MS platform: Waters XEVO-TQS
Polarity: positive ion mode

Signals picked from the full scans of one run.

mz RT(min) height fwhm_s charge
125.296 9.42 7.1e6 8 -
284.429 9.42 7.1e6 12 -
706.680 9.42 7.0e6 10 -
71.244 9.42 6.6e6 11 -
80.786 9.42 6.1e6 10 -
240.117 9.44 1.0e7 42 -
240.053 9.44 1.0e7 40 -
68.746 9.44 7.4e6 22 -
108.773 9.46 8.2e6 62 -
139.577 9.46 6.6e6 10 -
139.321 9.46 6.6e6 10 -
179.026 9.47 8.6e6 60 -
240.565 9.47 8.4e6 16 -
240.437 9.47 8.1e6 30 -
138.809 9.47 7.3e6 10 -
239.989 9.49 9.8e6 42 -
240.501 9.49 8.8e6 39 -
240.373 9.49 8.3e6 36 -
572.746 9.49 6.9e6 19 -
174.223 9.49 6.6e6 18 -
215.271 9.49 6.2e6 12 -
81.107 9.49 5.8e6 10 -
123.055 9.51 7.7e6 33 -
173.967 9.51 6.2e6 14 -
276.681 9.52 8.7e6 29 -
178.962 9.52 7.6e6 18 -
157.829 9.52 7.0e6 7 -
97.118 9.52 5.9e6 11 -
458.013 9.54 8.0e6 13 -
178.898 9.54 7.7e6 71 -
284.365 9.54 7.4e6 6 -
139.129 9.54 6.7e6 9 -
68.874 9.56 7.4e6 65 -
214.759 9.56 6.9e6 16 -
175.120 9.57 7.1e6 6 -
94.812 9.57 7.0e6 19 -
138.745 9.57 5.9e6 9 -
125.296 9.59 8.0e6 13 -
279.434 9.59 7.7e6 103 -
458.269 9.61 8.7e6 13 -
173.903 9.61 8.7e6 22 -
215.079 9.61 6.9e6 19 -
284.301 9.61 5.9e6 7 -
706.744 9.62 8.5e6 10 -
139.065 9.62 7.5e6 20 -
173.839 9.62 5.8e6 12 -
458.205 9.64 7.4e6 12 -
125.104 9.64 6.7e6 11 -
82.772 9.66 8.3e6 43 -
179.346 9.66 6.7e6 19 -
140.282 9.67 7.5e6 11 -
556.420 9.67 7.0e6 29 -
284.237 9.67 6.7e6 17 -
278.602 9.67 6.7e6 9 -
56.961 9.67 6.5e6 18 -
277.705 9.67 6.1e6 11 -
317.405 9.69 7.2e6 15 -
458.397 9.69 7.0e6 9 -
178.770 9.69 6.9e6 11 -
706.680 9.69 6.8e6 17 -
70.155 9.69 6.6e6 6 -
70.859 9.71 8.0e6 35 -
121.070 9.71 7.5e6 14 -
317.149 9.71 6.6e6 11 -
158.277 9.71 6.3e6 10 -
284.429 9.71 6.1e6 12 -
556.356 9.72 7.2e6 15 -
122.991 9.72 6.9e6 16 -
140.346 9.72 6.8e6 7 -
458.077 9.72 6.8e6 10 -
147.262 9.72 6.8e6 9 -
219.241 9.72 6.4e6 11 -
122.927 9.74 7.2e6 11 -
284.109 9.74 6.9e6 11 -
124.976 9.74 6.7e6 14 -
215.143 9.74 6.0e6 11 -
556.035 9.76 6.5e6 12 -
158.085 9.76 6.1e6 9 -
153.346 9.76 6.0e6 5 -
284.173 9.77 7.9e6 8 -
181.139 9.77 6.5e6 19 -
284.045 9.79 7.3e6 9 -
152.706 9.79 6.8e6 12 -
175.120 9.79 6.7e6 7 -
122.094 9.81 6.8e6 14 -
94.684 9.81 6.4e6 13 -
556.100 9.82 6.2e6 12 -
82.772 9.84 8.6e6 10 -
81.107 9.84 7.9e6 12 -
706.744 9.84 7.4e6 6 -
572.746 9.84 6.9e6 17 -
80.978 9.84 6.6e6 27 -
68.874 9.86 8.1e6 17 -
68.682 9.86 7.7e6 20 -
632.479 9.88 7.1e6 21 -
71.244 9.89 8.2e6 6 -
71.180 9.89 7.7e6 22 -
125.296 9.89 7.6e6 5 -
613.336 9.89 6.4e6 12 -
70.667 9.93 6.8e6 12 -
